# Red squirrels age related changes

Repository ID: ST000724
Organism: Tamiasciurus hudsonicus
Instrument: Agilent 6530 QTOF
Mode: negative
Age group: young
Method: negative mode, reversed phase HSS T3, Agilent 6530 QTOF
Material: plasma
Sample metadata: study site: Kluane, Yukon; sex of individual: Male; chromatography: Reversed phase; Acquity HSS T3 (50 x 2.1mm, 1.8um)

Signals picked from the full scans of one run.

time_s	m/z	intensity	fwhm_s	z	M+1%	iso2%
521	240.147	1.9e3	6	-	-	-
521	521.239	1.5e3	5	1	42	-
521	755.245	1.5e3	6	-	-	-
521	817.145	5.1e3	7	-	-	-
521	775.228	3.3e3	7	1	51	23
521	779.247	1.5e3	8	1	57	-
521	175.097	1.3e3	7	-	-	-
522	791.199	1.4e3	6	1	50	-
522	782.216	1.9e3	4	-	-	-
523	491.063	1.6e3	10	-	-	-
523	441.124	1.4e3	10	-	-	-
523	565.990	1.3e3	9	-	-	-
523	481.110	4.6e3	6	-	-	-
523	405.094	3.7e3	6	1	25	-
523	771.218	2.3e3	5	1	49	48
524	471.076	2.2e3	5	-	-	-
525	187.097	1.8e3	5	-	-	-
525	550.207	1.5e3	4	1	37	-
528	180.974	1.3e3	10	-	-	-
531	405.118	5.5e3	5	1	23	-
531	145.086	1.3e3	11	-	-	-
533	151.040	1.6e3	5	-	-	-
535	217.107	1.8e3	7	-	-	-
535	237.095	1.5e3	6	-	-	-
535	143.071	3.4e3	9	-	-	-
535	275.103	1.6e3	5	-	-	-
536	179.055	1.4e3	18	-	-	-
538	397.114	2.6e3	5	-	-	-
539	325.093	2.4e3	5	1	25	-
539	197.023	1.4e3	17	-	-	-
539	248.093	2.0e3	5	-	-	-
540	205.839	2.0e3	19	-	-	-
544	717.289	7.9e3	4	1	45	16
544	450.139	2.4e3	6	1	30	-
544	348.315	1.5e3	4	-	-	-
544	775.248	1.3e3	4	1	43	-
545	405.111	8.2e3	6	1	24	35
545	483.124	3.8e3	5	1	29	-
545	730.308	2.5e3	4	1	45	-
545	473.023	2.4e3	4	1	32	68
545	785.229	2.0e3	3	-	-	-
545	507.993	1.9e3	4	1	23	80
545	752.290	1.3e3	4	1	52	-
545	477.107	2.4e3	5	1	27	-
545	473.092	2.1e3	5	1	38	49
549	309.044	5.0e3	16	1	19	-
549	179.055	1.3e3	14	-	-	-
558	363.181	1.4e3	4	-	-	-
560	207.051	1.6e3	34	-	-	-
561	179.050	1.5e3	5	-	-	-
561	242.944	1.5e3	17	-	-	-
563	468.201	2.1e3	5	-	-	-
563	197.023	1.5e3	33	-	-	-
564	180.973	1.9e3	48	-	-	-
565	257.821	1.8e3	8	-	-	-
566	425.182	2.7e3	5	1	31	-
568	179.055	1.3e3	35	-	-	-
568	349.106	2.8e3	5	1	25	35
569	313.129	1.8e3	5	-	-	-
569	401.182	1.3e3	5	-	-	-
574	345.135	2.0e3	6	-	-	-
574	229.107	1.6e3	9	-	-	-
575	401.180	1.6e3	7	-	-	-
580	345.152	2.1e3	4	-	-	-
581	347.152	1.5e3	3	-	-	-
582	175.097	4.4e3	5	1	16	-
586	189.113	3.6e3	5	1	18	-
586	230.082	6.1e3	5	1	18	-
588	355.105	1.4e3	5	-	-	-
592	347.162	2.8e3	5	1	18	46
592	197.022	1.6e3	41	-	-	-
593	357.191	1.4e3	5	-	-	-
593	429.213	1.5e3	6	-	-	-
597	207.931	1.3e3	38	-	-	-
601	489.140	1.3e3	5	-	-	-
601	207.051	1.8e3	110	-	-	-
603	477.177	3.0e3	5	1	30	-
603	207.930	1.3e3	34	-	-	-
607	281.082	3.7e3	5	1	22	-
610	179.055	1.3e3	36	-	-	-
612	189.113	3.6e3	5	1	14	-
620	145.087	4.3e3	5	1	12	-
620	242.946	1.3e3	4	-	-	-
630	140.986	3.5e3	468	-	-	-
634	238.072	1.7e3	5	-	-	-
636	207.930	1.3e3	26	-	-	-
639	203.128	4.7e3	4	1	14	-
639	264.012	2.0e3	8	-	-	-
640	247.022	7.5e3	7	-	-	-
640	381.059	3.8e3	5	1	27	-
640	135.044	3.7e3	6	-	-	-
640	238.989	2.2e3	6	-	-	-
640	304.908	1.3e3	7	-	-	-
640	399.888	1.3e3	4	-	-	-
641	236.993	5.0e3	6	-	-	-
641	341.874	1.4e3	6	-	-	-
641	339.875	1.3e3	5	-	-	-
646	525.235	1.3e3	6	1	27	-
648	265.851	1.2e3	48	-	-	-
650	487.306	1.7e3	6	-	-	-
